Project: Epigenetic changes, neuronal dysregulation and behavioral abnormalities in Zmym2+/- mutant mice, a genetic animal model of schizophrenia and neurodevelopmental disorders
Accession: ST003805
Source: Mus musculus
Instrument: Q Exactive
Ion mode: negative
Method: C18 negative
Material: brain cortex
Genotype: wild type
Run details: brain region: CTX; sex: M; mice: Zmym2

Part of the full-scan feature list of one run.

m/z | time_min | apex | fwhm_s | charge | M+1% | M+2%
650.928 | 0.87 | 5.8e5 | 3 | - | - | -
770.888 | 0.87 | 5.5e5 | 5 | - | - | -
507.886 | 0.87 | 5.3e5 | 3 | - | - | -
394.954 | 0.87 | 4.2e5 | 4 | - | - | -
316.034 | 0.87 | 4.1e5 | 2 | - | - | -
496.002 | 0.87 | 3.6e5 | 2 | - | - | -
387.010 | 0.87 | 2.2e6 | 6 | - | - | -
552.952 | 0.87 | 1.5e6 | 4 | - | - | -
226.987 | 0.87 | 1.3e6 | 6 | - | - | -
530.066 | 0.87 | 6.8e5 | 1 | - | - | -
736.987 | 0.87 | 6.4e5 | 8 | - | - | -
327.992 | 0.87 | 5.9e5 | 4 | - | - | -
126.987 | 0.87 | 5.3e5 | 4 | - | - | -
426.908 | 0.87 | 4.9e5 | 6 | - | - | -
435.829 | 0.87 | 4.5e5 | 9 | - | - | -
349.841 | 0.87 | 4.2e5 | 2 | - | - | -
706.977 | 0.87 | 4.1e5 | 2 | - | - | -
238.986 | 0.87 | 4.0e5 | 8 | - | - | -
328.931 | 0.87 | 4.0e5 | 7 | - | - | -
192.981 | 0.87 | 3.4e5 | 3 | - | - | -
510.858 | 0.88 | 1.7e6 | 8 | - | - | -
445.016 | 0.88 | 1.6e6 | 6 | - | - | -
526.823 | 0.88 | 1.5e6 | 9 | - | - | -
417.020 | 0.88 | 1.2e6 | 6 | - | - | -
242.981 | 0.88 | 1.0e6 | 10 | - | - | -
178.940 | 0.88 | 8.0e5 | 6 | - | - | -
231.016 | 0.88 | 6.8e5 | 5 | - | - | -
590.900 | 0.88 | 6.7e5 | 5 | - | - | -
435.073 | 0.88 | 6.4e5 | 4 | - | - | -
341.004 | 0.88 | 6.0e5 | 6 | - | - | -
786.854 | 0.88 | 5.1e5 | 6 | - | - | -
519.837 | 0.88 | 4.4e5 | 6 | - | - | -
164.986 | 0.88 | 4.3e5 | 5 | - | - | -
505.072 | 0.88 | 4.2e5 | 4 | - | - | -
287.052 | 0.88 | 3.2e5 | 6 | - | - | -
624.973 | 0.88 | 3.0e5 | 3 | - | - | -
230.015 | 0.88 | 2.1e6 | 6 | - | - | -
243.027 | 0.88 | 2.0e6 | 6 | - | - | -
210.955 | 0.88 | 2.0e6 | 10 | - | - | -
138.980 | 0.88 | 1.8e6 | 9 | - | - | -
210.991 | 0.88 | 1.8e6 | 5 | - | - | -
178.965 | 0.88 | 1.8e6 | 8 | - | - | -
447.817 | 0.88 | 1.6e6 | 5 | - | - | -
259.040 | 0.88 | 8.8e5 | 4 | - | - | -
174.065 | 0.88 | 7.6e5 | 5 | - | - | -
261.037 | 0.88 | 6.9e5 | 4 | - | - | -
505.917 | 0.88 | 6.9e5 | 6 | - | - | -
470.046 | 0.88 | 6.4e5 | 3 | - | - | -
268.983 | 0.88 | 6.3e5 | 6 | - | - | -
268.971 | 0.88 | 5.4e5 | 5 | - | - | -
170.995 | 0.88 | 4.8e5 | 5 | - | - | -
174.102 | 0.88 | 4.2e5 | 9 | - | - | -
408.991 | 0.88 | 3.7e5 | 5 | - | - | -
222.968 | 0.88 | 2.9e5 | 2 | - | - | -
220.976 | 0.88 | 1.8e6 | 10 | - | - | -
136.891 | 0.88 | 1.2e6 | 6 | - | - | -
152.995 | 0.88 | 9.7e5 | 7 | - | - | -
323.028 | 0.88 | 8.0e5 | 5 | - | - | -
223.001 | 0.88 | 6.1e5 | 6 | - | - | -
330.879 | 0.88 | 5.3e5 | 7 | - | - | -
334.062 | 0.88 | 5.2e5 | 3 | - | - | -
80.965 | 0.88 | 4.7e5 | 9 | - | - | -
222.991 | 0.88 | 4.7e5 | 3 | - | - | -
312.859 | 0.88 | 4.7e5 | 5 | - | - | -
366.020 | 0.88 | 4.5e5 | 5 | - | - | -
226.967 | 0.88 | 4.3e5 | 5 | - | - | -
242.991 | 0.88 | 4.2e5 | 5 | - | - | -
128.038 | 0.88 | 4.0e5 | 3 | - | - | -
92.227 | 0.88 | 3.9e5 | 9 | - | - | -
152.986 | 0.89 | 2.2e6 | 7 | - | - | -
624.800 | 0.89 | 1.0e6 | 6 | - | - | -
246.046 | 0.89 | 4.5e5 | 7 | - | - | -
174.075 | 0.89 | 3.1e5 | 4 | - | - | -
371.070 | 0.89 | 1.2e6 | 5 | - | - | -
134.976 | 0.89 | 7.6e5 | 5 | - | - | -
198.972 | 0.89 | 6.8e5 | 7 | - | - | -
298.993 | 0.89 | 6.6e5 | 6 | - | - | -
330.870 | 0.89 | 6.4e5 | 10 | - | - | -
134.943 | 0.89 | 5.8e5 | 5 | - | - | -
206.960 | 0.89 | 5.3e5 | 4 | - | - | -
78.966 | 0.89 | 5.0e5 | 2 | - | - | -
348.043 | 0.89 | 4.7e5 | 5 | - | - | -
252.966 | 0.89 | 4.5e5 | 7 | - | - | -
515.832 | 0.89 | 3.8e5 | 8 | - | - | -
204.999 | 0.89 | 3.4e5 | 6 | - | - | -
254.981 | 0.89 | 3.1e5 | 7 | - | - | -
195.950 | 0.89 | 2.8e5 | 5 | - | - | -
112.012 | 0.89 | 2.8e5 | 3 | - | - | -
308.978 | 0.89 | 2.7e5 | 3 | - | - | -
78.940 | 0.89 | 2.5e5 | 3 | - | - | -
132.946 | 0.90 | 1.4e6 | 5 | - | - | -
94.981 | 0.90 | 1.1e6 | 6 | - | - | -
541.787 | 0.90 | 9.7e5 | 9 | - | - | -
532.840 | 0.90 | 8.4e5 | 9 | - | - | -
391.976 | 0.90 | 8.4e5 | 6 | - | - | -
78.956 | 0.90 | 7.6e5 | 3 | - | - | -
630.816 | 0.90 | 6.2e5 | 3 | - | - | -
296.894 | 0.90 | 5.7e5 | 9 | - | - | -
456.052 | 0.90 | 5.2e5 | 6 | - | - | -
249.873 | 0.90 | 4.6e5 | 4 | - | - | -
304.982 | 0.90 | 3.7e5 | 6 | - | - | -
706.812 | 0.90 | 2.3e5 | 2 | - | - | -
282.962 | 0.90 | 4.2e5 | 6 | - | - | -
379.984 | 0.90 | 3.4e5 | 9 | - | - | -
266.958 | 0.91 | 1.5e6 | 8 | - | - | -
145.014 | 0.91 | 1.4e6 | 6 | - | - | -
477.961 | 0.91 | 4.5e5 | 9 | - | - | -
337.853 | 0.91 | 4.5e5 | 12 | - | - | -
174.072 | 0.91 | 3.0e5 | 3 | - | - | -
98.956 | 0.91 | 1.7e6 | 7 | - | - | -
190.965 | 0.91 | 7.5e5 | 11 | - | - | -
174.053 | 0.91 | 5.6e5 | 5 | - | - | -
268.961 | 0.91 | 5.5e5 | 5 | - | - | -
225.974 | 0.91 | 5.1e5 | 6 | - | - | -
275.017 | 0.91 | 3.9e5 | 6 | - | - | -
98.964 | 0.91 | 3.7e5 | 7 | - | - | -
759.723 | 0.91 | 3.1e5 | 5 | - | - | -
80.916 | 0.91 | 2.8e5 | 2 | - | - | -
189.004 | 0.91 | 2.3e5 | 1 | - | - | -
150.970 | 0.92 | 2.1e6 | 10 | - | - | -
443.811 | 0.92 | 1.3e6 | 9 | - | - | -
174.033 | 0.92 | 9.9e5 | 3 | - | - | -
162.970 | 0.92 | 6.9e5 | 7 | - | - | -
613.809 | 0.92 | 3.8e5 | 6 | - | - | -
168.981 | 0.92 | 3.6e5 | 10 | - | - | -
166.975 | 0.92 | 6.9e5 | 9 | - | - | -
250.950 | 0.92 | 6.4e5 | 8 | - | - | -
183.886 | 0.92 | 5.2e5 | 3 | - | - | -
607.075 | 0.92 | 1.7e6 | 4 | 1 | 30 | -
222.955 | 0.92 | 1.4e6 | 5 | - | - | -
166.965 | 0.92 | 1.0e6 | 9 | - | - | -
368.999 | 0.92 | 8.6e5 | 6 | - | - | -
310.978 | 0.92 | 7.1e5 | 5 | - | - | -
178.018 | 0.92 | 5.0e5 | 10 | - | - | -
439.884 | 0.92 | 4.9e5 | 5 | - | - | -
618.994 | 0.92 | 4.6e5 | 3 | - | - | -
418.028 | 0.92 | 3.8e5 | 2 | - | - | -
231.999 | 0.92 | 3.3e5 | 2 | - | - | -
195.811 | 0.92 | 3.1e5 | 3 | - | - | -
247.858 | 0.92 | 3.1e5 | 7 | - | - | -
499.036 | 0.92 | 2.6e5 | 3 | - | - | -
173.979 | 0.92 | 2.3e5 | 3 | - | - | -
166.018 | 0.93 | 1.4e6 | 11 | - | - | -
226.012 | 0.93 | 1.3e6 | 7 | - | - | -
423.042 | 0.93 | 1.2e6 | 2 | - | - | -
521.018 | 0.93 | 1.1e6 | 2 | - | - | -
91.028 | 0.93 | 1.0e6 | 4 | - | - | -
325.065 | 0.93 | 6.7e5 | 2 | - | - | -
314.896 | 0.93 | 4.8e5 | 8 | - | - | -
293.990 | 0.93 | 4.3e5 | 3 | - | - | -
341.907 | 0.93 | 4.3e5 | 6 | - | - | -
603.894 | 0.93 | 3.3e5 | 3 | - | - | -
696.821 | 0.93 | 3.1e5 | 6 | - | - | -
354.983 | 0.93 | 2.8e5 | 5 | - | - | -
417.855 | 0.93 | 2.5e5 | 3 | - | - | -
563.768 | 0.93 | 2.5e5 | 2 | - | - | -
533.101 | 0.93 | 1.2e6 | 3 | 1 | 20 | -
476.092 | 0.93 | 7.6e5 | 4 | - | - | -
580.091 | 0.93 | 5.0e5 | 3 | - | - | -
408.955 | 0.93 | 4.0e5 | 8 | - | - | -
286.057 | 0.93 | 3.8e5 | 3 | - | - | -
490.060 | 0.93 | 2.6e5 | 3 | - | - | -
240.051 | 0.94 | 1.0e6 | 3 | - | - | -
240.966 | 0.94 | 9.8e5 | 7 | - | - | -
216.919 | 0.94 | 7.6e5 | 4 | - | - | -
212.971 | 0.94 | 7.2e5 | 8 | - | - | -
197.807 | 0.94 | 6.3e5 | 3 | - | - | -
196.955 | 0.94 | 2.8e5 | 5 | - | - | -
426.021 | 0.94 | 3.0e5 | 5 | - | - | -
566.051 | 0.94 | 2.8e5 | 2 | - | - | -
491.091 | 0.94 | 2.6e5 | 2 | - | - | -
429.081 | 0.94 | 2.4e5 | 1 | - | - | -
130.087 | 0.95 | 4.0e5 | 3 | - | - | -
164.071 | 0.95 | 1.3e6 | 3 | - | - | -
694.893 | 0.95 | 4.3e5 | 9 | - | - | -
463.112 | 0.95 | 4.3e5 | 2 | - | - | -
290.088 | 0.95 | 3.1e5 | 4 | - | - | -
224.023 | 0.95 | 3.0e5 | 6 | - | - | -
569.131 | 0.95 | 2.9e5 | 2 | - | - | -
432.125 | 0.95 | 2.8e5 | 1 | - | - | -
259.063 | 0.95 | 2.6e5 | 4 | - | - | -
662.156 | 0.96 | 1.0e6 | 5 | 1 | 33 | -
161.045 | 0.96 | 8.5e5 | 2 | - | - | -
382.100 | 0.96 | 6.2e5 | 3 | - | - | -
212.980 | 0.96 | 3.4e5 | 3 | - | - | -
488.876 | 0.96 | 1.1e6 | 2 | - | - | -
89.028 | 0.96 | 5.4e5 | 5 | - | - | -
455.979 | 0.96 | 4.9e5 | 2 | - | - | -
586.853 | 0.96 | 4.8e5 | 2 | - | - | -
388.878 | 0.96 | 3.2e5 | 2 | - | - | -
484.985 | 0.96 | 3.0e5 | 3 | - | - | -
706.812 | 0.96 | 2.6e5 | 1 | - | - | -
404.944 | 0.96 | 2.4e5 | 2 | - | - | -
259.036 | 0.96 | 9.4e5 | 3 | - | - | -
505.072 | 0.96 | 5.3e5 | 3 | - | - | -
194.955 | 0.96 | 5.0e5 | 6 | - | - | -
599.017 | 0.96 | 3.2e5 | 5 | - | - | -
503.056 | 0.96 | 3.0e5 | 2 | - | - | -
83.013 | 0.96 | 2.8e5 | 3 | - | - | -
748.906 | 0.96 | 2.7e5 | 1 | - | - | -
